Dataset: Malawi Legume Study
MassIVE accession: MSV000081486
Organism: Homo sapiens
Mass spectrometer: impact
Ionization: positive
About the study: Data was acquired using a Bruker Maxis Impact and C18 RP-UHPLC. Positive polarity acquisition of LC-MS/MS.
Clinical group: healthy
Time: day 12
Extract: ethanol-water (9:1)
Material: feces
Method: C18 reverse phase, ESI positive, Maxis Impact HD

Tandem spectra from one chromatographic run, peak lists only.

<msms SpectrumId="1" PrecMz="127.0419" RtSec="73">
<m_z>127.0386 84.9597 102.9724 120.9803 121.0269 112.9650 108.0437 117.9764 85.9521 84.0453</m_z>
<I>100.0 45.7 10.1 5.7 4.8 4.2 3.1 2.9 2.8 2.7</I>
</msms>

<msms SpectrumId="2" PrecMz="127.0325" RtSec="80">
<m_z>84.9588 102.9700 108.0336 82.0607 81.0317 85.0477 85.9619</m_z>
<I>100.0 39.6 18.1 17.0 15.9 15.4 12.6</I>
</msms>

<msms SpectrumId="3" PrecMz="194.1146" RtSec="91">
<m_z>194.1183 135.0425 156.9618 166.0588 107.0491 151.0723 136.9322 167.0216 190.9637</m_z>
<I>100.0 16.5 10.3 9.4 6.5 6.5 6.2 5.0 5.0</I>
</msms>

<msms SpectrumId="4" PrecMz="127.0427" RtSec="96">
<m_z>84.9589 102.9682 81.0344 108.0488</m_z>
<I>100.0 19.6 11.4 11.4</I>
</msms>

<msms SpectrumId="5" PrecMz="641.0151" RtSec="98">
<m_z>602.0185 622.0287 566.7474 414.9044 452.9567 382.0162 465.3446 480.9448 115.0319 292.3058</m_z>
<I>100.0 77.3 73.6 54.7 50.9 49.0 49.0 49.0 47.2 47.2</I>
</msms>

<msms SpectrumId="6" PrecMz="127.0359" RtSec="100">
<m_z>127.0369 84.9605 108.0434 120.9808 125.0388</m_z>
<I>100.0 30.3 9.3 7.3 5.1</I>
</msms>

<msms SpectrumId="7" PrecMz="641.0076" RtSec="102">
<m_z>396.8647 602.0270 352.9743 490.8242 494.7639 450.9712 641.0152 329.0109 540.6141 206.9694</m_z>
<I>100.0 98.0 84.0 68.0 66.0 60.0 60.0 58.0 58.0 56.0</I>
</msms>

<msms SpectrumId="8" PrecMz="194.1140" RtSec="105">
<m_z>194.1170 135.0451 166.9997 152.9962 131.0026 84.9638 165.0436 125.9670 170.9667 177.0105</m_z>
<I>100.0 24.0 10.2 7.0 6.6 6.3 6.3 6.1 6.1 5.6</I>
</msms>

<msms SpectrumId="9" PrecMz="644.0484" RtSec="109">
<m_z>640.9902 315.0513 571.1451 308.9895 320.9252 484.4182 253.1402 551.9678 423.9276 534.1401</m_z>
<I>100.0 84.8 63.0 58.7 56.5 56.5 54.3 54.3 52.2 52.2</I>
</msms>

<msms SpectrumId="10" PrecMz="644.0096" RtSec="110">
<m_z>644.0073 641.0020 641.4972 582.0168 554.9427 508.4990 432.7318 473.3671 597.1269 275.1530</m_z>
<I>100.0 12.1 5.8 4.7 3.8 3.6 3.5 3.5 3.3 3.0</I>
</msms>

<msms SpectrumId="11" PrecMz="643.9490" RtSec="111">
<m_z>641.0078 425.2007 452.4380 509.4088 416.0276 508.5844 424.4841 460.9336 487.9229 389.2556</m_z>
<I>100.0 48.0 45.4 42.8 41.5 39.0 36.4 36.4 36.4 32.5</I>
</msms>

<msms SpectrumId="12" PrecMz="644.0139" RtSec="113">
<m_z>644.0110 641.0039 160.0437 530.0906 602.0201 582.0400 298.8747 81.0339 416.1764 488.1212</m_z>
<I>100.0 13.3 10.6 8.4 7.8 7.6 7.3 6.5 6.5 6.5</I>
</msms>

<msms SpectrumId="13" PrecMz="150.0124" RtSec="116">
<m_z>150.0154 105.0336 101.0232 132.0070 115.9997 136.0412 107.9416 113.0045 126.9989 128.9830</m_z>
<I>100.0 16.6 12.7 12.1 10.2 10.2 9.9 9.2 8.3 7.0</I>
</msms>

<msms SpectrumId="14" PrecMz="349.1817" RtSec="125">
<m_z>349.1797 139.0904 248.0553 262.9691 187.1115 328.6763 347.1389 148.8984 265.8756 121.0978</m_z>
<I>100.0 13.5 11.3 10.6 9.6 9.6 9.0 8.7 8.7 8.0</I>
</msms>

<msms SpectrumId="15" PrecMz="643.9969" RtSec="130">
<m_z>546.8215 599.3199 641.5034 570.2582 457.1785 622.0300 186.0754 300.9002 495.9355 278.9659</m_z>
<I>100.0 85.7 83.3 78.6 73.8 71.4 69.1 66.6 66.6 64.3</I>
</msms>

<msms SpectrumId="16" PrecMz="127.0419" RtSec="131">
<m_z>84.9596 102.9748 109.0249 84.0422 103.9742 84.9376 108.0446 96.9618</m_z>
<I>100.0 38.8 34.1 31.8 31.8 30.6 20.0 18.8</I>
</msms>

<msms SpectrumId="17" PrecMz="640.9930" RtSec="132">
<m_z>496.0139 344.9907 229.1471 438.3720 622.0317 363.0177 484.7156 183.0065 424.3614 470.0077</m_z>
<I>100.0 83.7 76.7 76.7 72.1 69.8 69.8 67.4 67.4 67.4</I>
</msms>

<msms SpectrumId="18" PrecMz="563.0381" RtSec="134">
<m_z>293.0138 294.0133 295.0086 271.0335 326.9904 363.0120 311.0305 477.9859 271.9473 293.8540</m_z>
<I>100.0 25.7 14.0 10.0 7.6 7.6 6.8 6.8 6.5 4.6</I>
</msms>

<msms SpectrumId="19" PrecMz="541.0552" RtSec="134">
<m_z>271.0318 156.0106 272.0392 273.0241 158.0050 345.0010 157.0180 287.9573 326.9868 399.1895</m_z>
<I>100.0 80.0 13.1 7.1 6.5 5.8 5.4 4.9 4.6 4.6</I>
</msms>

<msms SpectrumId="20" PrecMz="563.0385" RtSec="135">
<m_z>293.0136 271.0322 292.9681 311.0267 450.0746 294.0184 484.4396 299.9388 440.0721 486.0098</m_z>
<I>100.0 23.9 13.2 13.2 12.7 12.1 11.5 10.4 9.9 9.6</I>
</msms>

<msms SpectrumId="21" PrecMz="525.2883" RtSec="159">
<m_z>525.2816 440.9559 325.8682 355.6568 379.9554 394.2502 188.1292 240.0176 460.5399 519.3055</m_z>
<I>100.0 11.5 10.4 9.9 9.9 9.6 9.3 9.0 8.5 8.2</I>
</msms>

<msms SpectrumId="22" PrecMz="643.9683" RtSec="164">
<m_z>602.0256 640.9824 81.0484 622.0134 334.2248 442.1652 452.9585 255.1004 477.3910 401.9675</m_z>
<I>100.0 95.7 91.3 91.3 80.4 78.3 76.1 71.7 71.7 65.2</I>
</msms>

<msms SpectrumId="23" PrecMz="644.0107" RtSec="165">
<m_z>644.0050 641.0067 386.8638 512.2796 562.8902 419.8305 602.0078 232.0359 391.0580 321.8175</m_z>
<I>100.0 8.3 7.5 7.0 6.7 6.5 5.7 5.3 5.3 5.0</I>
</msms>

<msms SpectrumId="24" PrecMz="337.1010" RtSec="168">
<m_z>337.1028 331.2166 292.8914 254.9951 248.0476 318.1936 230.1804 335.2015 292.9771 301.9708</m_z>
<I>100.0 10.8 3.0 2.8 2.7 2.7 2.2 2.2 2.1 2.0</I>
</msms>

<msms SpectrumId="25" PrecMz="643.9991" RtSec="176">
<m_z>641.0069 411.9682 252.9216 413.0708 478.9554 318.3769 569.5226 498.2126 551.1960 397.0295</m_z>
<I>100.0 65.4 56.4 51.3 51.3 46.2 43.6 41.0 41.0 39.7</I>
</msms>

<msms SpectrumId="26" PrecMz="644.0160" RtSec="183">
<m_z>644.0167 622.0686 273.7223 493.2322 137.0977 440.4159 586.1310 120.0780 426.8885 171.0770</m_z>
<I>100.0 15.6 13.3 12.4 11.2 10.9 10.3 9.7 9.7 9.4</I>
</msms>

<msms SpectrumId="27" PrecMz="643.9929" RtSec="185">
<m_z>641.3397 429.3833 464.8755 236.9786 579.9724 138.0554 570.8363 602.0170 447.5296 477.0892</m_z>
<I>100.0 97.6 97.6 95.2 83.0 80.5 80.5 80.5 78.1 70.8</I>
</msms>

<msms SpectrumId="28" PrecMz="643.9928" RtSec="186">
<m_z>641.0073 557.1218 354.3926 375.8387 405.9396 573.9666 547.2219 468.4043 423.0021 596.3268</m_z>
<I>100.0 40.6 35.4 34.4 33.4 32.3 31.3 30.2 29.2 29.2</I>
</msms>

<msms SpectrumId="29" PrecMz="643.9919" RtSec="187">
<m_z>641.5002 455.7602 642.2848 263.8672 465.7870 436.1543 529.3655 628.3336 389.8892 402.7802</m_z>
<I>100.0 80.8 75.0 73.1 71.2 65.4 65.4 63.5 61.5 61.5</I>
</msms>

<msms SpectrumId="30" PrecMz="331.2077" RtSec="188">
<m_z>331.2078 329.1966 149.0584 273.1093 122.0941 329.1595 201.0053 287.9136 247.9619 315.2341</m_z>
<I>100.0 27.9 23.1 10.8 8.0 8.0 7.8 7.3 6.9 6.9</I>
</msms>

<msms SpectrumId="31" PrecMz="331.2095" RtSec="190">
<m_z>331.2079 149.0594 329.2021 151.0986 213.9586 105.0309 198.1189 253.9254 88.9528 152.0832</m_z>
<I>100.0 12.1 6.9 4.8 3.7 3.5 3.5 3.4 3.0 3.0</I>
</msms>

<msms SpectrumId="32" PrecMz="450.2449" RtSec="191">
<m_z>450.2496 222.9426 166.0864 89.0597 136.9911 175.9677 382.0338 333.0703 271.1206 401.0291</m_z>
<I>100.0 16.8 16.2 14.1 11.5 11.5 11.5 11.1 10.8 10.8</I>
</msms>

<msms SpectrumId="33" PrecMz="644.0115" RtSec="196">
<m_z>644.0100 230.9074 640.9947 481.0138 543.9080 642.0012 289.1472 602.0205 607.2722 479.1474</m_z>
<I>100.0 14.6 12.5 11.0 10.7 10.1 9.8 9.8 9.8 9.5</I>
</msms>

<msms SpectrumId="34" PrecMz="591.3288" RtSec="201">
<m_z>343.1652 344.1741 589.3295 467.2400 500.9668 466.2291 589.2902 274.9122 588.3135 215.1357</m_z>
<I>100.0 10.8 10.6 10.3 10.3 10.1 10.1 8.4 8.4 8.1</I>
</msms>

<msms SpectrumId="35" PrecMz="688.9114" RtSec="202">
<m_z>688.9147 136.0745 120.0810 159.0931 661.9484 86.0977 197.0418 686.4577 121.0833 170.0624</m_z>
<I>100.0 87.9 83.8 79.8 49.5 46.5 44.4 39.4 38.4 36.4</I>
</msms>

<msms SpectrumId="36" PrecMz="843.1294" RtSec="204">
<m_z>843.1400 136.0762 159.0927 794.2650 584.3722 676.6822 832.3711 802.0649 833.6206 836.3571</m_z>
<I>100.0 54.1 51.0 40.6 37.5 37.5 37.5 34.4 34.4 33.3</I>
</msms>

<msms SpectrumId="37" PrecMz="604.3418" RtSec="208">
<m_z>604.3414 235.1359 476.9836 601.8640 602.3496 594.3441 364.7113 401.4314 417.7636 140.9974</m_z>
<I>100.0 11.8 11.8 10.6 10.6 10.3 10.0 10.0 9.7 9.4</I>
</msms>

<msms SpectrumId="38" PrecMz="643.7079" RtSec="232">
<m_z>133.0830 89.0592 177.1119 102.0659 209.7698 511.6525 210.1162 228.1431 223.1015 521.5985</m_z>
<I>100.0 94.8 74.0 70.1 62.4 59.7 50.6 49.4 48.0 48.0</I>
</msms>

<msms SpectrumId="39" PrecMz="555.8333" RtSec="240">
<m_z>89.0598 133.0864 177.1111 124.0791 221.1400 146.0958 102.0663 166.0902 161.1177 199.1321</m_z>
<I>100.0 98.8 76.2 54.3 43.7 37.2 32.8 25.3 19.6 16.6</I>
</msms>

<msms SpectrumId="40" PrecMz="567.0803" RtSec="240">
<m_z>133.0847 89.0600 177.1121 124.0810 146.0925 80.0535 221.1400 102.0689 155.1004 166.0893</m_z>
<I>100.0 45.6 36.5 35.8 27.1 26.5 22.0 17.8 17.3 14.0</I>
</msms>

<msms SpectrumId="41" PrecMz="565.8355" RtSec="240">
<m_z>133.0861 89.0612 155.1022 190.1240 87.0423 243.1509 124.0801 80.0549 102.0687 90.0625</m_z>
<I>100.0 69.4 31.1 23.3 20.3 19.8 19.4 17.9 17.4 15.9</I>
</msms>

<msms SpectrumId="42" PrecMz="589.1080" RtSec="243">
<m_z>133.0863 89.0597 177.1109 221.1370 124.0814 146.0954 465.2268 343.1643 155.0970 80.0548</m_z>
<I>100.0 64.8 40.7 25.0 23.8 23.1 22.5 21.9 19.8 17.2</I>
</msms>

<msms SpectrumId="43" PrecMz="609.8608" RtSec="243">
<m_z>133.0855 89.0592 221.1427 177.1133 168.1060 102.0645 166.0890 146.0953 232.1334 155.0990</m_z>
<I>100.0 50.0 38.2 36.7 32.2 30.4 19.8 17.6 17.6 16.8</I>
</msms>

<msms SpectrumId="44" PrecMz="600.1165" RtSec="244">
<m_z>133.0854 89.0605 124.0819 102.0673 177.1158 146.0940 164.1071 221.1399 199.1250 155.1007</m_z>
<I>100.0 44.0 39.0 35.1 26.6 21.6 21.4 18.9 18.5 18.3</I>
</msms>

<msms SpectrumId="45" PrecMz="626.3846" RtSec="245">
<m_z>623.0315 624.0361 133.0850 177.1102 245.9361 89.0588 221.1380 102.0691 541.0082 124.0831</m_z>
<I>100.0 35.9 22.8 16.8 10.1 9.3 7.4 6.5 5.5 5.2</I>
</msms>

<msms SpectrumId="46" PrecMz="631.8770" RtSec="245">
<m_z>133.0861 89.0592 177.1132 124.0817 102.0693 221.1380 146.0940 199.1259 80.0560 287.1805</m_z>
<I>100.0 65.0 62.9 43.9 35.4 33.4 29.3 21.7 21.1 15.6</I>
</msms>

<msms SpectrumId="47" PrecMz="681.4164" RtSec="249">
<m_z>133.0860 89.0601 177.1129 155.1014 102.0672 168.1086 221.1396 124.0817 199.1268 146.0936</m_z>
<I>100.0 41.7 29.2 16.9 15.4 15.0 14.4 12.9 12.4 12.2</I>
</msms>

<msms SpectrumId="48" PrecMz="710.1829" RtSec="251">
<m_z>133.0862 89.0588 177.1115 243.1543 124.0802 265.1642 221.1366 102.0672 80.0554 178.1108</m_z>
<I>100.0 58.2 35.0 28.4 24.9 19.1 16.1 15.4 11.8 10.1</I>
</msms>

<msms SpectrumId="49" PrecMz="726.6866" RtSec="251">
<m_z>89.0598 177.1124 133.0855 221.1392 155.0987 168.1084 124.0805 276.1541 117.0884 146.0925</m_z>
<I>100.0 91.7 84.3 38.7 37.0 35.4 33.5 33.3 28.3 28.3</I>
</msms>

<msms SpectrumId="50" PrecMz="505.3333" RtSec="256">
<m_z>505.3304 89.0580 144.0764 232.1320 177.1051 207.0521 277.0919 251.0735 133.0828 167.0968</m_z>
<I>100.0 21.0 17.5 17.3 13.7 12.5 11.4 11.1 11.0 10.6</I>
</msms>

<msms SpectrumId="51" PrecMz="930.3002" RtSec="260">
<m_z>133.0844 177.1095 89.0578 221.1353 243.1502 146.0925 265.1615 168.1061 87.0428 117.0905</m_z>
<I>100.0 79.6 67.4 62.4 31.7 27.5 25.9 25.0 21.8 21.8</I>
</msms>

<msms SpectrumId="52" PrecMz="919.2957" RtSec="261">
<m_z>133.0836 177.1107 89.0583 102.0650 243.1473 265.1566 155.0954 124.0792 199.1249 221.1331</m_z>
<I>100.0 80.7 55.9 32.5 28.9 28.0 27.7 26.8 26.6 24.1</I>
</msms>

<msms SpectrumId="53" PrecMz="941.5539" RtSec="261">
<m_z>133.0836 89.0580 177.1085 221.1345 265.1601 124.0813 939.7846 940.0276 199.1226 243.1516</m_z>
<I>100.0 75.9 48.4 33.4 28.4 23.6 23.3 18.1 17.9 17.3</I>
</msms>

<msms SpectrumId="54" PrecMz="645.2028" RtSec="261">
<m_z>133.0832 89.0580 177.1087 146.0912 124.0783 221.1343 102.0661 155.0958 199.1215 168.1034</m_z>
<I>100.0 83.7 74.4 37.1 36.6 34.1 27.0 26.1 22.2 20.7</I>
</msms>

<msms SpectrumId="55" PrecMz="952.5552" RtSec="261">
<m_z>133.0831 89.0576 177.1093 102.0671 87.0430 134.0853 221.1370 309.1884 626.3671 212.1278</m_z>
<I>100.0 95.1 44.9 18.0 16.9 16.2 15.6 14.5 14.5 13.5</I>
</msms>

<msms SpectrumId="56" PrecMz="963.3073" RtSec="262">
<m_z>133.0822 89.0584 177.1085 221.1305 309.1848 131.0648 124.0774 102.0686 190.1154 87.0417</m_z>
<I>100.0 55.7 49.2 33.2 24.3 22.5 20.4 20.0 18.0 17.8</I>
</msms>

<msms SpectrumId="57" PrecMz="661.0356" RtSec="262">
<m_z>133.0829 89.0574 177.1092 102.0650 188.0991 221.1339 146.0910 124.0788 166.0871 144.0735</m_z>
<I>100.0 84.9 66.6 28.7 28.3 27.3 27.1 26.2 25.0 21.9</I>
</msms>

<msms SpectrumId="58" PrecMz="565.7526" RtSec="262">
<m_z>133.0831 89.0577 177.1082 124.0781 102.0652 146.0910 80.0525 155.0958 221.1350 87.0421</m_z>
<I>100.0 70.7 55.0 45.4 41.3 32.4 26.4 22.6 20.6 18.1</I>
</msms>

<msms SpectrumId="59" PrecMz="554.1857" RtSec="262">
<m_z>133.0831 89.0576 177.1085 124.0781 102.0657 146.0904 80.0526 87.0416 168.1040 155.0957</m_z>
<I>100.0 96.9 62.8 52.7 48.0 40.6 34.4 26.7 20.9 19.1</I>
</msms>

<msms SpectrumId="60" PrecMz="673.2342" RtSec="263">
<m_z>133.0833 89.0577 177.1083 124.0784 146.0911 221.1346 102.0659 168.1040 155.0970 199.1207</m_z>
<I>100.0 86.8 69.7 38.6 34.2 31.5 31.4 26.3 23.7 22.4</I>
</msms>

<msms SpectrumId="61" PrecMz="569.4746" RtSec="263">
<m_z>133.0836 89.0578 177.1090 124.0787 102.0658 146.0914 80.0532 155.0962 221.1336 87.0425</m_z>
<I>100.0 90.2 55.6 51.1 42.6 32.1 24.4 23.7 22.0 15.8</I>
</msms>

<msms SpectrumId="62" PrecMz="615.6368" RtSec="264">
<m_z>133.0849 89.0588 177.1109 124.0798 146.0931 188.1026 168.1059 144.0766 166.0890 221.1361</m_z>
<I>100.0 81.9 63.1 38.0 37.3 32.1 28.1 27.4 27.4 24.3</I>
</msms>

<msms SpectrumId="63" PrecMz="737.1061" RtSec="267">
<m_z>89.0605 133.0864 177.1116 80.0542 168.1064 287.1770 146.0954 190.1170 124.0800 175.0972</m_z>
<I>100.0 91.7 52.3 37.4 35.1 26.6 23.7 23.7 21.7 19.1</I>
</msms>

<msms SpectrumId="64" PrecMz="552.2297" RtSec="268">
<m_z>89.0600 133.0863 529.2154 124.0803 413.2455 134.0899 144.0754 530.2209 80.0560 512.2062</m_z>
<I>100.0 83.9 45.5 44.2 36.1 31.3 28.4 21.0 19.4 18.7</I>
</msms>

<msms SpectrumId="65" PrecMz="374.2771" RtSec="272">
<m_z>355.2630 356.2665 374.2757 239.1792 245.1539 145.1007 213.1629 337.2509 254.2011 199.1467</m_z>
<I>100.0 27.3 9.6 8.9 7.8 7.1 7.0 6.8 6.5 5.3</I>
</msms>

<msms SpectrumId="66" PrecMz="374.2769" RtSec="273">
<m_z>355.2637 356.2667 374.2768 245.1533 239.1793 213.1649 199.1465 145.1013 337.2539 254.2046</m_z>
<I>100.0 30.9 13.6 8.2 7.8 6.7 6.0 5.9 5.8 5.6</I>
</msms>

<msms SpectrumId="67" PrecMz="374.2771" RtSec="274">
<m_z>355.2633 356.2656 245.1521 239.1801 254.2038 337.2541 374.2770 273.1847 213.1633 159.1152</m_z>
<I>100.0 24.6 9.9 9.3 8.1 7.9 7.9 5.9 5.6 5.3</I>
</msms>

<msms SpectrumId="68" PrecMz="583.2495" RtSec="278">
<m_z>583.2518 297.1287 133.0847 209.1073 102.0690 146.0829 177.1125 317.1413 435.1817 436.3154</m_z>
<I>100.0 68.8 22.0 19.8 17.6 13.5 12.1 10.7 10.5 10.5</I>
</msms>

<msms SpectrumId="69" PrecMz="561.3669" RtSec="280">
<m_z>89.0585 549.8966 133.0816 223.1287 337.1046 79.9601 305.1493 450.8555 287.6857 509.0506</m_z>
<I>100.0 49.1 45.2 37.5 36.5 32.7 31.7 31.7 30.8 30.8</I>
</msms>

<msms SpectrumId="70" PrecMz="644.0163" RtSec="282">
<m_z>89.0598 133.0850 177.1070 619.0295 622.0241 221.1299 146.0928 155.1021 164.0739 300.1569</m_z>
<I>100.0 77.0 52.9 52.9 49.4 40.2 39.1 39.1 39.1 39.1</I>
</msms>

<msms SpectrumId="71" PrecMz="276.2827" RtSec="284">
<m_z>274.2740 88.0752 256.2629 106.0841 219.0270 274.3352 89.0797 228.2188 211.9632 100.0760</m_z>
<I>100.0 11.6 9.9 7.5 7.5 7.5 5.5 5.0 4.8 4.6</I>
</msms>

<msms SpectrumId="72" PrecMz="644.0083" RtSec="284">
<m_z>644.0076 89.0586 87.0464 602.0173 190.1155 155.0921 168.1062 177.1062 420.8564 507.5957</m_z>
<I>100.0 18.4 14.7 14.2 13.6 12.7 12.2 11.0 11.0 10.5</I>
</msms>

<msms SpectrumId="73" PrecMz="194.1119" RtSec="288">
<m_z>135.0437 124.9726 84.9588 175.1139 178.0081 177.0147 179.9937 125.9835</m_z>
<I>100.0 47.9 31.9 26.6 26.6 25.5 24.5 19.1</I>
</msms>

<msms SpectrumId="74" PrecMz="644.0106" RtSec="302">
<m_z>644.0100 334.0080 159.1059 189.0396 241.0410 641.4149 310.1405 367.0177 605.4206 166.0860</m_z>
<I>100.0 14.9 12.2 12.2 12.2 12.2 11.9 10.8 10.8 10.5</I>
</msms>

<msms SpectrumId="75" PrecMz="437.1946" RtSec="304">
<m_z>437.1940 423.0611 405.9107 243.1010 349.0606 373.9900 368.0806 299.2576 391.0282 87.0444</m_z>
<I>100.0 5.1 4.3 3.8 3.7 3.7 3.5 3.4 3.3 3.1</I>
</msms>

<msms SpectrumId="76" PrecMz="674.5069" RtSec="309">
<m_z>117.0907 674.4977 201.1309 293.1530 395.0252 210.1164 372.0831 133.0827 234.1447 570.9600</m_z>
<I>100.0 85.5 56.5 56.5 55.1 50.7 47.8 46.4 42.0 40.6</I>
</msms>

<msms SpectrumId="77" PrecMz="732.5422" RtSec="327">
<m_z>184.0739 732.5424 165.0926 422.4937 374.0664 421.1378 512.7673 212.8806 671.5304 117.0939</m_z>
<I>100.0 52.6 41.0 41.0 38.5 37.2 35.9 34.6 34.6 33.3</I>
</msms>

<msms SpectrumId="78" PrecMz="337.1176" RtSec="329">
<m_z>210.0368 167.0876 87.0455 335.1501 270.9020 212.0886 103.9795 206.1606 217.8790 221.9006</m_z>
<I>100.0 87.9 84.8 84.8 81.8 75.7 72.7 69.7 69.7 69.7</I>
</msms>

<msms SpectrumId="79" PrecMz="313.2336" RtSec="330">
<m_z>313.2366 149.0549 311.1978 295.2400 154.0214 83.0435 241.2473 147.1150 293.9853 299.9843</m_z>
<I>100.0 17.0 15.4 9.5 8.4 7.8 7.8 7.0 7.0 7.0</I>
</msms>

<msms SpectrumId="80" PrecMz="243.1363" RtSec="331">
<m_z>243.1384 219.1390 139.0091 127.1072 217.0678 197.0165 105.0021 185.0413 222.9882</m_z>
<I>100.0 7.7 5.3 4.6 4.6 4.4 4.2 4.0 3.7</I>
</msms>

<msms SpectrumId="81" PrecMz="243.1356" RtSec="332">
<m_z>243.1357 210.1354 220.1055 191.1267 174.9397 91.0518 236.9243 178.9996 197.0133 238.9406</m_z>
<I>100.0 5.7 5.7 4.9 4.7 4.1 3.9 3.3 3.2 3.1</I>
</msms>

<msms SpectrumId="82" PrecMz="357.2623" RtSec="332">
<m_z>357.2610 247.2864 355.2823 85.0283 259.0217 293.0709 287.9461 316.9812 133.1012 95.0852</m_z>
<I>100.0 12.7 11.4 10.1 10.1 9.8 9.2 8.2 7.9 7.6</I>
</msms>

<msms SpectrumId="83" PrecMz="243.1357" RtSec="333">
<m_z>243.1371 169.0888 231.0014 224.1532 109.1021 217.0283 220.0258 121.1023 219.0444 214.0793</m_z>
<I>100.0 12.1 10.1 9.7 9.1 8.7 8.1 7.4 7.4 7.0</I>
</msms>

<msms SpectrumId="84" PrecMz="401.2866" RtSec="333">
<m_z>401.2831 133.0624 341.1196 192.9555 307.0721 377.0036 184.0640 387.0079 133.9693 399.3047</m_z>
<I>100.0 12.8 12.2 11.2 10.9 10.9 10.6 10.6 10.3 10.3</I>
</msms>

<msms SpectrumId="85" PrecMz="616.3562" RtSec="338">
<m_z>247.9332 289.9429 558.0201 331.9530 290.9297 309.9540 245.9367 311.9508 212.9127 243.9364</m_z>
<I>100.0 77.8 74.6 56.3 55.6 53.2 51.6 50.0 48.4 48.4</I>
</msms>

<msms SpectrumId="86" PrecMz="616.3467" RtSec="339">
<m_z>616.3539 540.0032 274.9342 245.9347 247.9326 246.9228 313.2745 475.9926 349.9638 532.3034</m_z>
<I>100.0 80.9 72.5 63.4 55.7 51.1 48.9 48.9 48.1 46.6</I>
</msms>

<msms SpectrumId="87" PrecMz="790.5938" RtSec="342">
<m_z>790.5873 162.0094 136.0787 186.0853 375.1110 327.7212 367.2734 786.9255 316.9530 466.0117</m_z>
<I>100.0 46.4 28.0 28.0 27.2 25.6 25.6 24.0 23.2 22.4</I>
</msms>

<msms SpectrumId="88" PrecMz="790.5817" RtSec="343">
<m_z>184.0820 790.5891 740.0100 753.0203 158.9658 418.8896 507.6734 656.4929 345.1950 697.3131</m_z>
<I>100.0 90.3 54.8 54.8 53.2 51.6 51.6 50.0 48.4 48.4</I>
</msms>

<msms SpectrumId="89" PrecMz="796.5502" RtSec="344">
<m_z>796.5587 538.5154 699.0569 597.9610 366.8140 431.2116 498.2565 794.5331 353.2192 169.0459</m_z>
<I>100.0 21.6 11.1 10.8 9.2 9.2 9.2 9.2 8.9 8.6</I>
</msms>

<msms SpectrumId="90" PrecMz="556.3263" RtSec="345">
<m_z>556.3245 146.0818 313.2714 538.3229 147.0800 314.2835 164.0961 86.0615 335.3796 502.3049</m_z>
<I>100.0 88.9 44.3 13.3 12.6 12.3 10.0 8.5 7.9 7.0</I>
</msms>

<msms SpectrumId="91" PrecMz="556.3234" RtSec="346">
<m_z>556.3235 146.0810 313.2726 164.0947 147.0798 314.2742 538.3113 128.0691 539.3271 191.1105</m_z>
<I>100.0 79.5 38.1 15.0 10.4 9.1 6.8 6.0 5.3 4.2</I>
</msms>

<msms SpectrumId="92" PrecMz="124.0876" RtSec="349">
<m_z>124.0876 84.9606</m_z>
<I>100.0 11.9</I>
</msms>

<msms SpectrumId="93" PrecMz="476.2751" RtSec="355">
<m_z>476.2801 433.2315 313.2760 434.2340 339.9713 339.2898 415.2207 444.5296 398.2553 474.3250</m_z>
<I>100.0 37.0 24.0 16.3 11.2 11.0 9.9 9.9 8.4 8.4</I>
</msms>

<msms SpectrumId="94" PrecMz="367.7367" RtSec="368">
<m_z>277.1616 275.1494 286.1575 293.1606 268.1501 295.1790 278.1642 303.1459 276.1595 104.1085</m_z>
<I>100.0 72.3 43.8 43.1 40.1 36.5 31.4 31.4 30.7 29.9</I>
</msms>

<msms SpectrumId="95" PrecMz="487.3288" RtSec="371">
<m_z>487.3258 465.2778 299.2540 140.0715 256.9038 450.4863 103.0380 104.1047 267.2816 120.9678</m_z>
<I>100.0 13.1 11.6 11.2 10.0 9.4 9.1 9.1 8.8 7.8</I>
</msms>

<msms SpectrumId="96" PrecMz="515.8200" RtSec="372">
<m_z>459.2507 104.1076 515.8174 313.2775 460.2485 86.0987 146.9838 198.9674</m_z>
<I>100.0 49.0 25.7 16.8 11.6 7.2 6.5 4.8</I>
</msms>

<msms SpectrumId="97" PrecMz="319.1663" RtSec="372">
<m_z>319.1689 112.9933 294.1609 285.3075 290.0990 268.1422 187.0441 277.1492 228.9696 317.1259</m_z>
<I>100.0 15.4 13.4 13.1 12.8 11.1 10.0 10.0 9.7 9.4</I>
</msms>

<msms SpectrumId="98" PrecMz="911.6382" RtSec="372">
<m_z>911.6255 144.0788 317.0626 476.2550 625.9225 104.1099 185.0740 875.2463 518.3219 187.1444</m_z>
<I>100.0 11.4 11.2 11.2 9.7 8.9 8.9 8.9 8.4 7.9</I>
</msms>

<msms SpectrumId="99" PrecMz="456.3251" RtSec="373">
<m_z>313.2713 454.2942 314.2767 436.2808 282.2775 85.1033 216.0628 140.0669 117.0896 315.2761</m_z>
<I>100.0 35.1 28.6 11.8 11.2 9.9 9.5 9.0 7.5 7.2</I>
</msms>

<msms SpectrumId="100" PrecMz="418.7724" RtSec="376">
<m_z>418.7708 303.1872 277.1568 184.0735 136.9293 149.0091 369.2313 289.1629 395.1990 326.9166</m_z>
<I>100.0 48.3 24.8 21.0 17.9 16.6 14.5 12.8 12.8 12.1</I>
</msms>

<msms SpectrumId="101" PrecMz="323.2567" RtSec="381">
<m_z>323.2544 303.1815 112.0303 266.2617 304.1895 153.1252 302.6684 121.0318 230.0933 223.0444</m_z>
<I>100.0 24.3 22.9 17.4 14.6 9.7 9.7 9.4 9.4 9.0</I>
</msms>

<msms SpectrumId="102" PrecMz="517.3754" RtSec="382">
<m_z>517.3687 184.0739 104.1086 459.2558 313.2730 146.9813 195.0015 460.2524 197.0014 141.1022</m_z>
<I>100.0 59.0 39.5 31.2 15.2 14.2 10.7 10.7 8.8 8.3</I>
</msms>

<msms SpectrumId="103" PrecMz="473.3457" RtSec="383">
<m_z>473.3481 164.9185 226.9481 108.0872 124.0816 117.0842 433.0006 437.7398 409.1529 405.1934</m_z>
<I>100.0 10.8 10.8 10.2 10.2 9.6 9.6 9.3 8.6 8.3</I>
</msms>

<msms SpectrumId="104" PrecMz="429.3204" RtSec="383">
<m_z>429.3189 427.3664 273.1527 367.2961 427.2463 166.0785 211.0026 326.2352 314.8908 387.2127</m_z>
<I>100.0 22.9 6.5 6.2 6.2 5.7 5.2 5.2 5.0 4.8</I>
</msms>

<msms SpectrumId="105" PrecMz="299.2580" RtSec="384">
<m_z>299.2611 83.0884 111.1198 109.1049 253.2537 207.1765 135.1184 125.1309 123.1136 263.2324</m_z>
<I>100.0 16.7 15.0 14.5 14.2 13.7 11.5 10.7 9.3 8.8</I>
</msms>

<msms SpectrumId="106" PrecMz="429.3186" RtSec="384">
<m_z>429.3171 427.3568 309.2690 171.1192 182.9572 413.7274 251.0191 268.9362 163.1537 386.0790</m_z>
<I>100.0 25.9 13.9 12.6 11.2 10.9 10.5 10.5 9.5 9.5</I>
</msms>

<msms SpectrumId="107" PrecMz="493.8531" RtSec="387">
<m_z>184.0735 104.1085 478.3286 125.0009 155.0128 353.3008 236.9182 437.2250 431.2550 313.2756</m_z>
<I>100.0 33.3 13.6 12.4 6.6 5.4 4.7 4.7 4.6 4.2</I>
</msms>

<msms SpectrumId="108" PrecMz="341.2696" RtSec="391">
<m_z>95.0857 339.1127 106.0445 323.1953 297.1561 194.9946 322.9750 105.0329 163.0760 272.3016</m_z>
<I>100.0 92.8 69.1 59.5 57.1 54.8 54.8 52.4 52.4 52.4</I>
</msms>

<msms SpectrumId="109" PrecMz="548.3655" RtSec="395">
<m_z>184.0658 546.3387 546.5121 237.8179 443.2608 105.0820 152.0377 265.1430 86.0952 226.9586</m_z>
<I>100.0 67.8 64.3 60.7 57.1 53.6 51.8 51.8 48.2 48.2</I>
</msms>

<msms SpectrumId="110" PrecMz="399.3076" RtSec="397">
<m_z>399.3094 85.0279 367.0037 118.0890 385.1974 74.9335 312.8777 341.2825 357.2976 129.0159</m_z>
<I>100.0 6.0 6.0 4.0 4.0 3.3 3.3 3.3 3.3 3.1</I>
</msms>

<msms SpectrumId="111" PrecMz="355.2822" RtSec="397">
<m_z>355.2802 268.9408 139.0743 301.1461 113.0745 203.0246 333.3156 332.3146 117.0628 313.2880</m_z>
<I>100.0 6.1 4.7 4.5 4.4 3.9 3.9 3.7 3.5 3.5</I>
</msms>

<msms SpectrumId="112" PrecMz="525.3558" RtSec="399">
<m_z>525.3521 522.3578 341.3072 175.1335 186.1249 184.0735 455.1123 508.2990 104.1065 249.8616</m_z>
<I>100.0 29.1 19.8 16.8 13.2 12.6 8.9 8.7 8.3 7.5</I>
</msms>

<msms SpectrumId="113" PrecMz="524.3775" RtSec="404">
<m_z>184.0733 522.3541 524.3723 133.0840 89.0607 327.2016 339.2943 506.3503 341.3067 509.4088</m_z>
<I>100.0 23.5 20.4 11.6 9.4 9.4 6.8 6.5 6.3 5.9</I>
</msms>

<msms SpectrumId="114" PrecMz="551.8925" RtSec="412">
<m_z>117.0875 244.1701 204.1582 208.0415 526.5433 184.0720 207.9966 534.3369 327.2209 531.4009</m_z>
<I>100.0 79.0 63.1 61.4 61.4 57.9 57.9 57.9 49.1 49.1</I>
</msms>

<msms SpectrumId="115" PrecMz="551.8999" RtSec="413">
<m_z>117.0888 81.0315 175.1296 216.1469 184.0664 186.1259 244.1764 545.3691 235.0684 306.0087</m_z>
<I>100.0 73.9 65.2 52.2 46.4 40.6 40.6 40.6 39.1 39.1</I>
</msms>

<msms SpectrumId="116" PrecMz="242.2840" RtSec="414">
<m_z>242.2834 204.8867</m_z>
<I>100.0 7.5</I>
</msms>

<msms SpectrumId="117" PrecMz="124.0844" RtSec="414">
<m_z>124.0867 102.9740</m_z>
<I>100.0 2.0</I>
</msms>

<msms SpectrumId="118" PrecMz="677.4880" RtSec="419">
<m_z>677.4820 265.1433 538.5209 130.0444 168.1101 536.5439 271.1226 672.5350 210.1132 353.2646</m_z>
<I>100.0 21.4 18.8 12.3 12.3 12.3 11.7 11.7 11.4 10.7</I>
</msms>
